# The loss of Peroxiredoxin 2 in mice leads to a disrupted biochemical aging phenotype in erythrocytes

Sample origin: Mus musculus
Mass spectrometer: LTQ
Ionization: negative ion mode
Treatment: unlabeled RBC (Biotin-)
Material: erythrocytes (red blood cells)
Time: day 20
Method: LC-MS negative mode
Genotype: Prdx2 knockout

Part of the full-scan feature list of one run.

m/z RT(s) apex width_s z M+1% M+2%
749.4 351 7.2e3 4 - - -
448.5 351 7.0e3 9 - - -
520.4 351 6.3e3 3 - - -
723.5 351 6.2e3 6 - - -
794.5 351 5.7e3 2 1 66 -
430.4 351 4.5e3 8 - - -
390.2 351 4.1e3 3 - - -
372.8 351 1.6e4 4 - - -
508.6 351 7.7e3 16 - - -
302.3 351 6.3e3 8 - - -
221.2 351 5.2e3 8 - - -
495.3 351 4.8e3 4 - - -
368.7 351 4.3e3 3 - - -
276.5 351 3.9e3 3 - - -
802.5 351 3.0e3 4 - - -
857.8 352 1.3e4 4 - - -
300.4 352 1.3e4 13 - - -
141.2 352 1.1e4 5 - - -
644.6 352 8.3e3 8 - - -
442.6 352 6.0e3 2 - - -
440.3 352 5.8e3 4 - - -
378.4 352 5.7e3 5 - - -
465.6 352 5.5e3 8 - - -
621.7 352 1.6e4 4 - - -
506.0 352 1.2e4 3 - - -
606.6 352 1.1e4 13 - - -
720.9 352 1.1e4 3 - - -
411.5 352 9.6e3 8 - - -
177.1 352 9.0e3 7 - - -
808.4 352 8.5e3 5 - - -
251.3 352 8.4e3 13 - - -
705.5 352 7.1e3 5 - - -
402.2 352 4.6e3 5 - - -
782.4 352 4.4e3 3 - - -
470.4 352 2.8e3 4 - - -
619.9 352 1.6e4 3 - - -
328.5 352 1.3e4 7 - - -
399.3 352 1.1e4 5 - - -
870.3 352 1.1e4 3 - - -
680.3 352 1.1e4 2 - - -
662.0 352 9.9e3 3 - - -
901.7 352 8.2e3 5 - - -
693.2 352 8.0e3 2 - - -
286.8 352 7.1e3 4 - - -
674.7 352 4.7e3 4 - - -
235.3 352 4.4e3 4 - - -
870.6 353 1.3e4 8 - - -
636.7 353 1.3e4 6 - - -
668.3 353 1.2e4 2 1 34 -
678.5 353 1.2e4 2 - - -
688.3 353 7.5e3 5 - - -
413.6 353 6.0e3 5 - - -
357.5 353 3.4e3 4 - - -
696.8 353 3.3e3 4 - - -
144.3 353 1.4e4 5 - - -
638.6 353 1.1e4 8 - - -
210.1 353 1.1e4 3 - - -
767.6 353 9.2e3 6 - - -
203.1 353 6.9e3 16 - - -
379.3 353 6.6e3 4 - - -
521.5 353 6.1e3 6 - - -
686.6 353 5.9e3 3 - - -
222.2 353 5.5e3 10 - - -
452.5 353 5.0e3 4 - - -
854.8 353 5.0e3 6 - - -
840.5 353 4.7e3 8 - - -
904.5 353 4.2e3 7 - - -
432.6 353 4.1e3 5 - - -
523.6 353 3.5e3 4 - - -
530.4 353 3.0e3 2 - - -
714.5 353 2.2e3 5 - - -
300.5 353 1.1e4 2 - - -
441.4 353 9.2e3 12 - - -
793.5 353 8.5e3 6 - - -
482.4 353 7.3e3 2 - - -
474.6 353 7.2e3 5 - - -
890.3 353 6.6e3 10 - - -
804.8 353 5.7e3 6 - - -
477.4 353 5.4e3 8 - - -
307.3 353 5.4e3 4 - - -
287.3 353 5.3e3 8 - - -
658.8 353 4.9e3 5 - - -
260.2 353 4.8e3 4 - - -
582.4 353 4.6e3 3 - - -
218.1 353 4.2e3 8 - - -
306.2 353 4.2e3 5 - - -
906.0 353 3.7e3 6 - - -
382.4 353 3.3e3 2 - - -
467.3 353 2.9e3 2 - - -
373.2 354 1.5e4 9 - - -
162.2 354 1.3e4 9 - - -
481.4 354 9.4e3 4 - - -
389.1 354 7.8e3 7 - - -
342.6 354 5.5e3 3 - - -
708.4 354 4.1e3 3 - - -
658.2 354 3.8e3 3 - - -
704.9 354 3.7e3 5 - - -
362.7 354 3.4e3 4 - - -
863.2 354 1.2e4 2 - - -
665.9 354 9.2e3 6 - - -
464.7 354 7.3e3 2 - - -
679.2 354 5.8e3 4 - - -
618.4 354 5.6e3 2 - - -
305.4 354 5.4e3 7 - - -
266.2 354 5.0e3 2 - - -
574.5 354 4.2e3 2 - - -
583.8 354 3.9e3 3 - - -
289.4 354 3.3e3 7 - - -
553.5 354 3.0e3 3 - - -
716.5 355 1.5e4 9 - - -
870.1 355 1.1e4 5 - - -
692.5 355 9.9e3 4 - - -
197.2 355 9.2e3 5 - - -
375.0 355 7.5e3 3 - - -
731.7 355 7.4e3 6 - - -
690.6 355 7.0e3 5 - - -
822.3 355 6.1e3 13 - - -
395.0 355 5.7e3 4 - - -
442.4 355 5.4e3 4 - - -
609.7 355 4.7e3 3 - - -
361.1 355 4.1e3 2 - - -
933.6 355 3.0e3 3 - - -
491.8 355 2.2e3 2 - - -
420.7 355 1.1e4 5 - - -
693.6 355 7.5e3 7 - - -
383.4 355 6.3e3 3 - - -
509.7 355 5.7e3 3 - - -
814.4 355 5.1e3 3 - - -
478.5 355 5.0e3 6 - - -
335.4 355 3.3e3 4 - - -
702.4 355 2.5e3 4 - - -
462.4 355 1.6e4 4 - - -
475.4 355 1.6e4 4 - - -
828.4 355 1.4e4 4 - - -
829.5 355 1.2e4 2 - - -
397.4 355 1.1e4 11 - - -
808.0 355 7.3e3 4 - - -
682.3 355 6.7e3 1 - - -
611.6 355 6.1e3 8 - - -
750.7 355 5.9e3 2 - - -
687.5 355 4.6e3 3 - - -
235.2 355 4.4e3 11 - - -
676.2 355 4.0e3 4 - - -
637.0 356 1.5e4 7 - - -
443.9 356 1.0e4 2 - - -
461.3 356 9.9e3 6 - - -
841.8 356 7.8e3 4 - - -
505.1 356 7.2e3 5 - - -
707.5 356 7.0e3 6 - - -
890.6 356 6.1e3 4 - - -
380.5 356 5.1e3 13 - - -
583.5 356 5.1e3 3 - - -
815.9 356 4.0e3 3 - - -
386.1 356 3.5e3 2 - - -
739.6 356 2.1e3 4 - - -
337.4 356 1.4e4 2 - - -
212.2 356 1.4e4 19 - - -
127.2 356 8.3e3 10 - - -
882.2 356 8.1e3 6 - - -
797.5 356 8.0e3 3 - - -
610.7 356 7.9e3 9 - - -
338.6 356 7.7e3 8 - - -
178.2 356 7.7e3 13 - - -
679.8 356 7.6e3 5 - - -
878.9 356 7.0e3 2 - - -
868.4 356 6.5e3 8 - - -
723.0 356 6.3e3 7 - - -
607.6 356 6.1e3 9 - - -
694.7 356 6.1e3 5 - - -
458.5 356 5.1e3 3 - - -
794.7 356 4.9e3 6 - - -
268.3 356 4.7e3 14 - - -
795.8 356 4.6e3 5 - - -
238.3 356 4.2e3 8 - - -
898.3 356 2.9e3 3 - - -
618.6 357 1.1e4 5 - - -
866.2 357 8.4e3 6 - - -
348.4 357 7.3e3 17 - - -
401.1 357 7.1e3 6 - - -
864.5 357 7.1e3 4 - - -
188.2 357 6.9e3 4 - - -
355.9 357 6.0e3 6 - - -
429.5 357 5.9e3 4 - - -
668.6 357 5.0e3 10 - - -
487.2 357 4.7e3 3 - - -
438.3 357 3.8e3 3 - - -
407.5 357 1.4e4 3 - - -
780.1 357 1.2e4 7 1 53 -
869.7 357 7.4e3 2 - - -
639.6 357 6.9e3 7 - - -
678.5 357 6.8e3 8 - - -
196.3 357 6.0e3 2 - - -
360.5 357 5.7e3 3 - - -
467.6 357 5.2e3 5 - - -
844.4 357 4.9e3 4 - - -
424.5 357 4.6e3 2 - - -
434.3 357 3.3e3 2 - - -
304.4 357 3.2e3 2 - - -
858.5 357 1.6e4 5 - - -
632.6 357 1.3e4 18 - - -
